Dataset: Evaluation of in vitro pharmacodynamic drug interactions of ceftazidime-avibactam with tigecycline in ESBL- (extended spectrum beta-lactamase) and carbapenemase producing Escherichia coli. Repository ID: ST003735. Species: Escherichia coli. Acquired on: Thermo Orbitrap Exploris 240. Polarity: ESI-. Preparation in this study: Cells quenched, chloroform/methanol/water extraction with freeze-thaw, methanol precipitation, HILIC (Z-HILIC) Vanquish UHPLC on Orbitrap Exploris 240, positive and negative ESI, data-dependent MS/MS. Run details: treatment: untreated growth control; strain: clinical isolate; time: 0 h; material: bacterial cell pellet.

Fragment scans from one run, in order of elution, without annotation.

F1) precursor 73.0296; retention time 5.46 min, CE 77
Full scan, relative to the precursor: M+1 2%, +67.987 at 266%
52.2302 / 3; 73.0296 / 100

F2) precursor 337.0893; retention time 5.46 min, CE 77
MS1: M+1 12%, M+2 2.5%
56.9239 / 37; 61.9885 / 100
62.9526 / 40; 75.8978 / 40
95.0551 / 38; 106.0056 / 40
120.8932 / 46

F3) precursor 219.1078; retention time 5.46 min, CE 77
64.9926 / 8; 94.8808 / 7
137.1048 / 100; 179.9054 / 8

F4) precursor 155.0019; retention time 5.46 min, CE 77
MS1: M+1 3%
48.7749 / 100; 54.5965 / 100
62.0713 / 86; 86.1747 / 86
89.6213 / 88

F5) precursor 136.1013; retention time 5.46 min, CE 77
41.1533 / 10; 45.6732 / 9
62.8505 / 11; 127.1950 / 11
136.1010 / 100

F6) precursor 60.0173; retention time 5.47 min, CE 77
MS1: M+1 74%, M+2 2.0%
60.0173 / 100

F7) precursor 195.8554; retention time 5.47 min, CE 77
45.9935 / 3; 53.5123 / 3
61.9885 / 100; 73.6677 / 3
73.8464 / 2

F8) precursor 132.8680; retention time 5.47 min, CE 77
57.3531 / 2; 132.8681 / 100

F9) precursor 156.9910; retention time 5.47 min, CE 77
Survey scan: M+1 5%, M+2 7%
46.6627 / 6; 59.0139 / 100
124.2345 / 6

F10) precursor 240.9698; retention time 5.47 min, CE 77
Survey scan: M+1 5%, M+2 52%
59.0139 / 100; 129.9575 / 19
135.0764 / 16; 226.8013 / 15

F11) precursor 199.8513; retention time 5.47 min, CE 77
45.9936 / 3; 61.9885 / 100
77.0493 / 3

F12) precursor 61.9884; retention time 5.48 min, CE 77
45.9935 / 7; 61.9885 / 100

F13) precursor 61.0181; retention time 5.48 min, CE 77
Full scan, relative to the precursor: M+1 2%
56.9178 / 1; 61.0182 / 100

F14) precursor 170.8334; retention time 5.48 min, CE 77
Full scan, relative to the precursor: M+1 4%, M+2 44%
41.0420 / 3; 77.0844 / 4
154.0688 / 5; 170.8336 / 100

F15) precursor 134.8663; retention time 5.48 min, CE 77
45.6204 / 3; 48.0522 / 3
55.4505 / 2; 129.7285 / 3
134.8656 / 100

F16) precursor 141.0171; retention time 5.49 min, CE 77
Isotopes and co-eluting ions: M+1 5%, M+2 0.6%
59.0139 / 100

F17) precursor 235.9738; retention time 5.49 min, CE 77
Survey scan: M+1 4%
59.0140 / 100; 149.0266 / 8
190.9587 / 9

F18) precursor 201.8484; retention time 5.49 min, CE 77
52.2365 / 7; 55.7164 / 8
59.0140 / 100; 61.9885 / 94
63.3854 / 7; 97.1169 / 9
99.4547 / 7; 115.1584 / 9
126.4831 / 8

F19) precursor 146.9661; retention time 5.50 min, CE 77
45.9935 / 4; 61.9885 / 100

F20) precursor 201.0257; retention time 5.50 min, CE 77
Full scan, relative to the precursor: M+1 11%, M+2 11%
59.0139 / 100; 61.9884 / 2
157.0359 / 7; 201.0261 / 5

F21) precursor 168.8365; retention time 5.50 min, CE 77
53.0027 / 5; 113.0729 / 5
152.0634 / 5; 168.8364 / 100

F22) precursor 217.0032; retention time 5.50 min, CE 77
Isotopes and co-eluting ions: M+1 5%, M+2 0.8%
59.0139 / 100; 84.9907 / 2
174.9928 / 28; 217.0032 / 9

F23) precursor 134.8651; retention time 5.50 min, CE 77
45.3482 / 2; 46.8056 / 2
93.2123 / 2; 134.8656 / 100

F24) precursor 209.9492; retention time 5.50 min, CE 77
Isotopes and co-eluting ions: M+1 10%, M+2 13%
61.9885 / 100; 166.8649 / 6
209.9495 / 16

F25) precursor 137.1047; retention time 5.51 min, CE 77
136.8631 / 4; 137.0772 / 1
137.1048 / 100; 137.1265 / 1

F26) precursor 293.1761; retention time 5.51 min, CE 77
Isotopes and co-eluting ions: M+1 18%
67.9446 / 6; 71.0139 / 7
153.0742 / 6; 192.1153 / 7
220.1473 / 45; 221.1553 / 100
236.1060 / 55

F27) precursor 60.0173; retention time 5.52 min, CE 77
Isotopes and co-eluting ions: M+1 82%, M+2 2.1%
60.0173 / 100

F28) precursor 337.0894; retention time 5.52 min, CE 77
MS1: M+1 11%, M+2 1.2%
53.1296 / 29; 61.9886 / 100
77.5922 / 30; 85.1864 / 31

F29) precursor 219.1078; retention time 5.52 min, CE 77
59.0139 / 10; 91.7615 / 5
97.8171 / 5; 137.1047 / 100
145.1788 / 5

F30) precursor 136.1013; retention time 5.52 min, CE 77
136.1008 / 100

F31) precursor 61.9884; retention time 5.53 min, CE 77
45.9935 / 7; 61.9885 / 100

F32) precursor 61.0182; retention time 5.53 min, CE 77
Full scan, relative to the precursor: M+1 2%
61.0181 / 100

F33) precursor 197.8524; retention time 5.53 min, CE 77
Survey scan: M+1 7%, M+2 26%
45.9936 / 4; 61.9884 / 100
163.0127 / 2; 164.0271 / 3
197.8525 / 3

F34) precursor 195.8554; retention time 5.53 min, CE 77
45.9935 / 3; 49.2942 / 3
51.3086 / 3; 61.9885 / 100
108.9683 / 3; 116.7340 / 3

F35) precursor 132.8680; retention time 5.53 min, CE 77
45.8755 / 2; 57.2857 / 3
59.4534 / 2; 64.8119 / 3
132.8681 / 100

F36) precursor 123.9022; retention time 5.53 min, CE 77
53.5265 / 10; 68.1974 / 9
111.6333 / 9; 123.9022 / 100

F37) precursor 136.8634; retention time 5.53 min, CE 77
90.0960 / 15; 136.8631 / 100

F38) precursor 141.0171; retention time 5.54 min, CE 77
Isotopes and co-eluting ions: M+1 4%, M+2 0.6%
59.0139 / 100

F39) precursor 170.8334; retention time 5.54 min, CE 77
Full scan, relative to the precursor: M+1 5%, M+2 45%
63.0962 / 4; 88.9105 / 4
106.1048 / 4; 111.0944 / 3
170.8334 / 100

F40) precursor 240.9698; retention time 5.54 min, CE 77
59.0139 / 100; 63.7688 / 10
90.1404 / 10; 134.8767 / 12
205.4390 / 10

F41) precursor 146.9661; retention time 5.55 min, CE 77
45.9935 / 3; 61.9885 / 100

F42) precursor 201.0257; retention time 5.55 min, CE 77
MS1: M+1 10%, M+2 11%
59.0139 / 100; 61.9886 / 2
157.0363 / 5; 201.0264 / 5

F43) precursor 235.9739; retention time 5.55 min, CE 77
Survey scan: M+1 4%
50.9735 / 9; 52.4813 / 10
59.0139 / 100; 96.4871 / 8
111.2705 / 8

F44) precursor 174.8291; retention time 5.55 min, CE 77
102.1140 / 18; 114.8696 / 21
132.9100 / 18; 174.8280 / 100

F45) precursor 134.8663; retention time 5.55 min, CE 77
44.0944 / 2; 49.6002 / 3
60.2957 / 2; 62.5268 / 2
120.5585 / 3; 134.8655 / 100

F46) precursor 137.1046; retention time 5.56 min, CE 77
46.0015 / 1; 137.1048 / 100

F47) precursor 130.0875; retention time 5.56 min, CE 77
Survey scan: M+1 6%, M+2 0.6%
130.0616 / 1; 130.0876 / 100

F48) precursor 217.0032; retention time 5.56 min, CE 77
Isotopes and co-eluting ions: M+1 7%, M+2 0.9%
59.0139 / 100; 80.9167 / 3
174.9927 / 25; 217.0020 / 12

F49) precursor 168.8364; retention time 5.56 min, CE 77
45.2686 / 6; 54.0219 / 6
55.6653 / 7; 60.2598 / 7
92.6691 / 6; 92.7211 / 6
116.4454 / 6; 168.8366 / 100

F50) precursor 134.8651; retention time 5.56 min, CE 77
55.0502 / 2; 91.9113 / 3
107.0827 / 2; 134.8656 / 100

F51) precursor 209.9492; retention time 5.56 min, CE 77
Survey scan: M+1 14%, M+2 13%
61.9884 / 100; 64.8587 / 9
68.8697 / 10; 82.2282 / 10
162.8829 / 11; 176.5566 / 10
209.9502 / 14

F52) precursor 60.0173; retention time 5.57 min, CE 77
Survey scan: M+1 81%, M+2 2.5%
60.0173 / 100

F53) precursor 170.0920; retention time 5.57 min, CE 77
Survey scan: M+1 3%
72.0092 / 54; 97.0757 / 13
109.0753 / 11; 153.0655 / 100
170.0923 / 65

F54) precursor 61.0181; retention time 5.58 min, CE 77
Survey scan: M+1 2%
47.0681 / 1; 61.0182 / 100

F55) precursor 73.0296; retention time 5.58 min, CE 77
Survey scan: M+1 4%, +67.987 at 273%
58.6819 / 4; 73.0296 / 100

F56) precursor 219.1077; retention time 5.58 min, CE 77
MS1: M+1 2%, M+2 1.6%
59.0140 / 10; 97.5146 / 4
137.1048 / 100

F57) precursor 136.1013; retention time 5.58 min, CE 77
46.3857 / 4; 49.8816 / 4
53.8609 / 4; 130.1054 / 4
136.1007 / 100

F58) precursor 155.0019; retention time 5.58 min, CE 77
86.9511 / 52; 111.0203 / 100
140.1347 / 54

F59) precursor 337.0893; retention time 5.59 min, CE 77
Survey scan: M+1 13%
50.6105 / 80; 52.0503 / 83
60.3495 / 100; 92.0311 / 82
119.5419 / 77; 125.6272 / 88
125.7932 / 84

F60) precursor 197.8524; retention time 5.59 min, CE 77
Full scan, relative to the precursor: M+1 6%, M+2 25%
45.9936 / 4; 61.9884 / 100
111.9484 / 3; 121.9969 / 2
197.8511 / 3

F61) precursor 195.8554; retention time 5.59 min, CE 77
45.9935 / 3; 56.4810 / 3
61.9885 / 100

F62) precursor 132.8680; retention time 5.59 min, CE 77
43.3237 / 2; 67.2979 / 2
132.8680 / 100

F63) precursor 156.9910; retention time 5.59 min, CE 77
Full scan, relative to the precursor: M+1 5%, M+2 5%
51.4179 / 7; 59.0139 / 100
73.6703 / 8; 110.9230 / 8

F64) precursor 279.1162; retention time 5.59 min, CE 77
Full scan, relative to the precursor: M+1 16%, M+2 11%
55.0165 / 14; 99.9630 / 13
137.1047 / 100; 180.8830 / 13
279.1170 / 22

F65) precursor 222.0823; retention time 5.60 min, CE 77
61.9884 / 100; 63.0846 / 9
100.0167 / 10; 123.9026 / 52
188.1274 / 8

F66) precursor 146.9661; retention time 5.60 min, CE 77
45.9935 / 4; 61.9884 / 100

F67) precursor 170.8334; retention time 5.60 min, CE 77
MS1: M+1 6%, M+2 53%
53.5563 / 5; 61.9224 / 5
105.5703 / 5; 129.2152 / 5
146.5915 / 5; 170.8337 / 100

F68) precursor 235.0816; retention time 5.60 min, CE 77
59.0139 / 67; 66.2486 / 9
66.2533 / 8; 94.3924 / 8
105.4135 / 8; 137.1045 / 100
232.6084 / 10

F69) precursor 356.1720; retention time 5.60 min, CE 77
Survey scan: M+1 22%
61.9883 / 100; 69.9397 / 68
198.9081 / 76; 318.0280 / 69

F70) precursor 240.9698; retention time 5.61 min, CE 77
59.0140 / 100; 64.9207 / 13
68.8588 / 13; 123.5262 / 12

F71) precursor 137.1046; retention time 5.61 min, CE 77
136.8634 / 1; 137.0769 / 1
137.1048 / 100; 137.1265 / 1
137.1494 / 1

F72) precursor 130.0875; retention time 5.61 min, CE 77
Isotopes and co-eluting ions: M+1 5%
44.9982 / 1; 130.0876 / 100

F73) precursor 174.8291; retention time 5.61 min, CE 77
44.6039 / 20; 50.3855 / 22
54.4785 / 21; 55.3637 / 21
68.1207 / 25; 94.7239 / 21
130.3456 / 21; 174.8292 / 100

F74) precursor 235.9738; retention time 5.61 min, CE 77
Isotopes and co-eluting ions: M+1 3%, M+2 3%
56.8884 / 8; 58.2834 / 8
59.0139 / 100; 199.1342 / 8
201.3332 / 8
